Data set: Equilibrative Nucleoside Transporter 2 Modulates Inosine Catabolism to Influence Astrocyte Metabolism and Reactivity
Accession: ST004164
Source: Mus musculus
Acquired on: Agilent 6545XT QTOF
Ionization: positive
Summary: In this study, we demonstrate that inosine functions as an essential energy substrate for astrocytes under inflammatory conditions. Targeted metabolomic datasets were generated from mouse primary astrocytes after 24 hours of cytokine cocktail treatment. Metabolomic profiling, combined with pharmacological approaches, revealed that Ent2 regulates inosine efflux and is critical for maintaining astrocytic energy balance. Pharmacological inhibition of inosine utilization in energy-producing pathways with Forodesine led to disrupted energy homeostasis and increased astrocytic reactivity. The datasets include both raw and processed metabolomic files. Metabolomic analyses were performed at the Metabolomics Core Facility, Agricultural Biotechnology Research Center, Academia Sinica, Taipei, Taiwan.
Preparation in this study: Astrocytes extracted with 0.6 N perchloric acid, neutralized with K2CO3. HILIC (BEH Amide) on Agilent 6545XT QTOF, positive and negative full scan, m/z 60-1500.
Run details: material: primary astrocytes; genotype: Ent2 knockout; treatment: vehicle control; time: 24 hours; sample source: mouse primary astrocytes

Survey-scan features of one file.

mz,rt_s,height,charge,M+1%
113.060,552,4.7e2,-,-
125.071,552,2.8e2,-,-
375.097,552,2.8e2,-,-
331.234,552,2.4e2,-,-
251.982,553,4.2e2,-,-
551.327,553,3.3e2,-,-
70.066,554,3.7e2,-,-
337.141,554,2.5e2,-,-
183.101,554,2.8e2,-,-
111.080,555,6.0e2,-,-
79.054,555,5.1e2,-,-
152.070,556,3.5e2,-,-
165.054,557,2.7e2,-,-
544.879,558,5.6e2,-,-
544.678,558,4.0e2,-,-
251.982,558,2.8e2,-,-
127.075,559,4.7e2,-,-
137.096,559,3.6e2,-,-
98.975,560,3.5e2,-,-
108.044,560,2.6e2,-,-
119.087,561,2.6e2,-,-
124.076,561,3.9e2,-,-
136.062,561,3.7e2,-,-
95.060,562,3.0e2,-,-
202.105,562,2.9e2,-,-
425.362,563,3.6e2,-,-
125.071,563,3.0e2,-,-
129.101,564,2.9e2,-,-
320.872,564,3.9e2,-,-
138.951,565,3.8e2,-,-
109.065,565,4.2e2,-,-
137.097,565,2.9e2,-,-
156.139,566,4.0e2,-,-
116.071,566,3.9e2,-,-
436.090,567,3.1e2,-,-
413.265,567,3.3e2,-,-
250.987,569,3.2e2,-,-
375.097,569,2.8e2,-,-
156.961,570,5.1e2,-,-
152.070,570,4.1e2,-,-
337.141,570,3.6e2,-,-
108.044,570,3.2e2,-,-
79.054,571,3.5e2,-,-
112.076,571,3.8e2,-,-
115.076,572,3.6e2,-,-
129.102,574,3.5e2,-,-
119.087,574,3.5e2,-,-
79.054,575,3.4e2,-,-
183.102,575,2.8e2,-,-
203.222,576,3.6e2,-,-
176.091,576,2.8e2,-,-
195.122,576,2.8e2,-,-
107.086,577,4.3e2,-,-
128.070,577,4.2e2,-,-
320.873,577,3.5e2,-,-
154.086,578,2.9e2,-,-
337.140,578,2.7e2,-,-
165.054,578,2.6e2,-,-
195.138,579,3.5e2,-,-
138.066,580,3.5e2,-,-
447.343,581,3.5e2,-,-
391.283,581,3.0e2,-,-
413.265,581,4.1e2,-,-
223.045,582,3.6e2,-,-
152.070,582,3.3e2,-,-
165.054,582,2.7e2,-,-
170.117,583,3.0e2,-,-
109.064,584,4.8e2,-,-
153.091,584,4.2e2,-,-
124.076,584,3.3e2,-,-
98.975,584,3.8e2,-,-
100.076,584,3.5e2,-,-
320.873,584,3.0e2,-,-
175.119,585,2.5e2,-,-
267.119,585,2.2e2,-,-
81.913,586,6.5e2,-,-
123.117,586,2.5e2,-,-
85.910,587,1.0e3,-,-
205.035,587,5.1e2,-,-
203.222,587,3.6e2,-,-
425.361,587,3.1e2,-,-
128.070,587,3.7e2,-,-
116.071,587,2.8e2,-,-
125.071,588,3.7e2,-,-
111.080,588,6.4e2,-,-
180.998,588,6.2e2,-,-
447.343,588,3.3e2,-,-
427.376,589,2.5e2,-,-
115.076,589,2.9e2,-,-
183.101,590,2.4e2,-,-
251.981,590,2.7e2,-,-
235.060,591,5.3e2,-,-
153.138,591,3.1e2,-,-
436.090,592,4.3e2,-,-
156.139,592,4.0e2,-,-
250.987,592,3.5e2,-,-
112.076,593,3.2e2,-,-
55.054,594,3.6e2,-,-
107.086,594,3.6e2,-,-
108.044,595,3.8e2,-,-
